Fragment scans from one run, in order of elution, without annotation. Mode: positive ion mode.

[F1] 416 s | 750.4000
<data>
  <ion mz="693.3496" intensity="17.8"/>
  <ion mz="694.3657" intensity="6.1"/>
  <ion mz="695.3594" intensity="5.2"/>
  <ion mz="709.3798" intensity="100.0"/>
  <ion mz="710.3830" intensity="52.0"/>
  <ion mz="711.3801" intensity="45.0"/>
</data>

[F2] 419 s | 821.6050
<data>
  <ion mz="81.0711" intensity="8.4"/>
  <ion mz="98.9425" intensity="5.6"/>
  <ion mz="189.0547" intensity="5.8"/>
  <ion mz="433.2786" intensity="7.5"/>
  <ion mz="721.5192" intensity="6.2"/>
  <ion mz="751.5899" intensity="5.6"/>
  <ion mz="789.6011" intensity="5.6"/>
  <ion mz="803.6074" intensity="22.3"/>
  <ion mz="804.6116" intensity="23.4"/>
  <ion mz="821.6069" intensity="100.0"/>
</data>

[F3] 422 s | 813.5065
<data>
  <ion mz="104.9926" intensity="20.4"/>
  <ion mz="160.9839" intensity="10.3"/>
  <ion mz="279.0490" intensity="16.6"/>
  <ion mz="301.2159" intensity="6.0"/>
  <ion mz="325.2168" intensity="5.8"/>
  <ion mz="337.2753" intensity="5.2"/>
  <ion mz="533.2701" intensity="29.1"/>
  <ion mz="557.2682" intensity="47.6"/>
  <ion mz="558.2841" intensity="11.1"/>
  <ion mz="813.5090" intensity="100.0"/>
</data>

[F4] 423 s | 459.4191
<data>
  <ion mz="95.0865" intensity="2.8"/>
  <ion mz="109.1020" intensity="3.0"/>
  <ion mz="127.0014" intensity="2.6"/>
  <ion mz="459.4202" intensity="100.0"/>
</data>

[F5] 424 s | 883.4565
<data>
  <ion mz="270.9911" intensity="30.4"/>
  <ion mz="286.9863" intensity="5.8"/>
  <ion mz="289.0032" intensity="5.8"/>
  <ion mz="329.0282" intensity="42.6"/>
  <ion mz="605.2366" intensity="92.7"/>
  <ion mz="606.2538" intensity="27.5"/>
  <ion mz="759.7650" intensity="6.1"/>
  <ion mz="814.5276" intensity="9.0"/>
  <ion mz="873.7732" intensity="5.7"/>
  <ion mz="883.4582" intensity="100.0"/>
</data>

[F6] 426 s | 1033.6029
<data>
  <ion mz="91.0567" intensity="5.3"/>
  <ion mz="387.6503" intensity="5.5"/>
  <ion mz="681.3602" intensity="21.9"/>
  <ion mz="687.3936" intensity="7.8"/>
  <ion mz="895.1553" intensity="6.3"/>
  <ion mz="965.6127" intensity="100.0"/>
  <ion mz="966.6270" intensity="56.8"/>
  <ion mz="967.6312" intensity="7.8"/>
</data>

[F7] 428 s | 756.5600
<data>
  <ion mz="86.0970" intensity="10.4"/>
  <ion mz="87.0454" intensity="8.2"/>
  <ion mz="125.0003" intensity="4.7"/>
  <ion mz="172.0968" intensity="15.0"/>
  <ion mz="184.0507" intensity="3.9"/>
  <ion mz="184.0733" intensity="100.0"/>
  <ion mz="185.0768" intensity="4.8"/>
  <ion mz="262.2528" intensity="21.1"/>
  <ion mz="263.2613" intensity="3.3"/>
  <ion mz="558.5254" intensity="4.4"/>
</data>

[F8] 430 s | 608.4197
<data>
  <ion mz="149.0246" intensity="0.5"/>
  <ion mz="608.4200" intensity="100.0"/>
</data>

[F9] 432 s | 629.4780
<data>
  <ion mz="306.1299" intensity="9.9"/>
  <ion mz="362.1864" intensity="20.8"/>
  <ion mz="418.2503" intensity="49.0"/>
  <ion mz="419.2613" intensity="12.0"/>
  <ion mz="474.3127" intensity="100.0"/>
  <ion mz="475.3165" intensity="28.3"/>
  <ion mz="530.3759" intensity="54.4"/>
  <ion mz="531.3781" intensity="20.7"/>
  <ion mz="586.4381" intensity="56.2"/>
  <ion mz="587.4398" intensity="25.0"/>
</data>

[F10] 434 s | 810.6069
<data>
  <ion mz="500.3289" intensity="2.4"/>
  <ion mz="501.3286" intensity="0.6"/>
  <ion mz="648.5633" intensity="0.7"/>
  <ion mz="810.6058" intensity="100.0"/>
</data>

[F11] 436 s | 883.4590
<data>
  <ion mz="270.9900" intensity="15.3"/>
  <ion mz="289.0020" intensity="5.3"/>
  <ion mz="323.2008" intensity="7.0"/>
  <ion mz="329.0338" intensity="23.4"/>
  <ion mz="547.2451" intensity="21.4"/>
  <ion mz="605.2375" intensity="64.4"/>
  <ion mz="606.2529" intensity="20.3"/>
  <ion mz="607.2635" intensity="17.6"/>
  <ion mz="623.2558" intensity="5.6"/>
  <ion mz="883.4603" intensity="100.0"/>
</data>

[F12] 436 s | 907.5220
<data>
  <ion mz="495.1648" intensity="18.6"/>
  <ion mz="496.1695" intensity="19.0"/>
  <ion mz="541.2101" intensity="18.4"/>
  <ion mz="553.2207" intensity="15.3"/>
  <ion mz="569.2032" intensity="100.0"/>
  <ion mz="570.2059" intensity="58.9"/>
  <ion mz="597.1963" intensity="17.4"/>
  <ion mz="628.2164" intensity="30.8"/>
  <ion mz="629.2220" intensity="50.8"/>
  <ion mz="630.2222" intensity="28.6"/>
</data>

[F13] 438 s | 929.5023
<data>
  <ion mz="574.1818" intensity="68.0"/>
  <ion mz="575.1880" intensity="100.0"/>
  <ion mz="576.1907" intensity="49.3"/>
  <ion mz="577.1819" intensity="11.3"/>
  <ion mz="591.1844" intensity="25.9"/>
  <ion mz="592.1862" intensity="12.8"/>
  <ion mz="619.1828" intensity="16.9"/>
  <ion mz="651.2059" intensity="58.2"/>
  <ion mz="652.2085" intensity="34.0"/>
  <ion mz="929.5030" intensity="10.5"/>
</data>

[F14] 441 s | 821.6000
<data>
  <ion mz="77.9829" intensity="3.4"/>
  <ion mz="81.0706" intensity="4.6"/>
  <ion mz="96.1266" intensity="4.2"/>
  <ion mz="121.1028" intensity="6.5"/>
  <ion mz="345.9543" intensity="4.3"/>
  <ion mz="358.1850" intensity="4.5"/>
  <ion mz="753.4587" intensity="22.5"/>
  <ion mz="821.5991" intensity="100.0"/>
</data>

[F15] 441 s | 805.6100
<data>
  <ion mz="238.2717" intensity="2.6"/>
  <ion mz="252.8106" intensity="2.4"/>
  <ion mz="278.1014" intensity="2.8"/>
  <ion mz="408.7847" intensity="2.7"/>
  <ion mz="474.8193" intensity="2.5"/>
  <ion mz="489.5944" intensity="3.1"/>
  <ion mz="549.3099" intensity="2.8"/>
  <ion mz="602.9409" intensity="2.8"/>
  <ion mz="624.3635" intensity="3.2"/>
  <ion mz="805.6136" intensity="100.0"/>
</data>

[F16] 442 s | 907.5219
<data>
  <ion mz="495.1653" intensity="16.6"/>
  <ion mz="496.1702" intensity="19.3"/>
  <ion mz="541.2059" intensity="20.5"/>
  <ion mz="569.2033" intensity="100.0"/>
  <ion mz="570.2063" intensity="53.9"/>
  <ion mz="571.2028" intensity="15.9"/>
  <ion mz="597.1983" intensity="18.8"/>
  <ion mz="628.2175" intensity="33.2"/>
  <ion mz="629.2203" intensity="66.1"/>
  <ion mz="630.2206" intensity="29.2"/>
</data>

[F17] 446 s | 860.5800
<data>
  <ion mz="104.9927" intensity="2.9"/>
  <ion mz="482.3175" intensity="2.3"/>
  <ion mz="635.4661" intensity="5.8"/>
  <ion mz="792.3945" intensity="3.1"/>
  <ion mz="792.5953" intensity="100.0"/>
  <ion mz="793.5981" intensity="59.6"/>
  <ion mz="794.6007" intensity="12.0"/>
  <ion mz="814.5942" intensity="2.3"/>
</data>

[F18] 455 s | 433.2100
<data>
  <ion mz="101.0608" intensity="3.7"/>
  <ion mz="111.0457" intensity="12.4"/>
  <ion mz="149.0253" intensity="7.5"/>
  <ion mz="155.0702" intensity="100.0"/>
  <ion mz="156.0756" intensity="7.1"/>
  <ion mz="162.9999" intensity="13.8"/>
  <ion mz="173.0807" intensity="18.4"/>
  <ion mz="217.1069" intensity="15.1"/>
  <ion mz="389.1878" intensity="7.9"/>
  <ion mz="433.2068" intensity="35.9"/>
</data>

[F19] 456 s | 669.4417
<data>
  <ion mz="78.1831" intensity="2.5"/>
  <ion mz="90.2845" intensity="2.4"/>
  <ion mz="104.2627" intensity="2.5"/>
  <ion mz="145.6435" intensity="2.8"/>
  <ion mz="170.3301" intensity="2.6"/>
  <ion mz="200.5244" intensity="2.9"/>
  <ion mz="212.8433" intensity="3.0"/>
  <ion mz="232.5292" intensity="2.8"/>
  <ion mz="289.1437" intensity="3.1"/>
  <ion mz="669.4407" intensity="100.0"/>
</data>

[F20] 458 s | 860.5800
<data>
  <ion mz="375.2570" intensity="2.9"/>
  <ion mz="635.4667" intensity="11.4"/>
  <ion mz="636.4791" intensity="3.7"/>
  <ion mz="792.5957" intensity="100.0"/>
  <ion mz="793.5989" intensity="59.1"/>
  <ion mz="794.6020" intensity="11.7"/>
</data>

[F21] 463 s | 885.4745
<data>
  <ion mz="270.9898" intensity="16.4"/>
  <ion mz="288.9991" intensity="4.1"/>
  <ion mz="323.2003" intensity="4.7"/>
  <ion mz="329.0267" intensity="31.9"/>
  <ion mz="605.2365" intensity="41.6"/>
  <ion mz="606.2504" intensity="15.5"/>
  <ion mz="607.2482" intensity="29.8"/>
  <ion mz="608.2662" intensity="6.0"/>
  <ion mz="882.8687" intensity="3.0"/>
  <ion mz="885.4759" intensity="100.0"/>
</data>

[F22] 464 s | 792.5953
<data>
  <ion mz="184.0759" intensity="1.2"/>
  <ion mz="198.9768" intensity="0.7"/>
  <ion mz="376.3221" intensity="0.7"/>
  <ion mz="482.3080" intensity="2.6"/>
  <ion mz="483.3201" intensity="0.8"/>
  <ion mz="792.5953" intensity="100.0"/>
</data>

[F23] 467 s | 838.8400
<data>
  <ion mz="90.9772" intensity="57.0"/>
  <ion mz="121.1024" intensity="9.0"/>
  <ion mz="146.9832" intensity="7.9"/>
  <ion mz="158.9642" intensity="39.5"/>
  <ion mz="216.9254" intensity="9.2"/>
  <ion mz="226.9515" intensity="100.0"/>
  <ion mz="362.9315" intensity="12.3"/>
  <ion mz="430.9198" intensity="11.3"/>
  <ion mz="613.4919" intensity="10.6"/>
  <ion mz="614.4940" intensity="7.3"/>
</data>

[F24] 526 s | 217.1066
<data>
  <ion mz="87.0447" intensity="17.3"/>
  <ion mz="111.0456" intensity="31.8"/>
  <ion mz="129.0565" intensity="14.8"/>
  <ion mz="155.0701" intensity="80.6"/>
  <ion mz="157.0279" intensity="12.1"/>
  <ion mz="158.0811" intensity="31.6"/>
  <ion mz="172.9547" intensity="12.1"/>
  <ion mz="173.0810" intensity="48.4"/>
  <ion mz="194.9436" intensity="100.0"/>
  <ion mz="217.1059" intensity="75.1"/>
</data>

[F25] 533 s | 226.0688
<data>
  <ion mz="86.0612" intensity="4.0"/>
  <ion mz="90.9774" intensity="29.8"/>
  <ion mz="146.9626" intensity="4.1"/>
  <ion mz="158.0812" intensity="100.0"/>
  <ion mz="159.0863" intensity="5.4"/>
  <ion mz="163.9403" intensity="16.0"/>
  <ion mz="181.9540" intensity="13.7"/>
  <ion mz="184.9711" intensity="5.1"/>
  <ion mz="186.9581" intensity="8.8"/>
  <ion mz="203.9415" intensity="12.9"/>
</data>

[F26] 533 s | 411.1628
<data>
  <ion mz="149.0689" intensity="4.4"/>
  <ion mz="167.1241" intensity="5.0"/>
  <ion mz="169.2197" intensity="4.3"/>
  <ion mz="366.2589" intensity="4.7"/>
  <ion mz="411.1613" intensity="100.0"/>
</data>

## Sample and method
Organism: Zea mays
Mass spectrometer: Q-Exactive
Method: Q-Exactive LC-MS/MS
Health: healthy
Data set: 3D-Maize I
MassIVE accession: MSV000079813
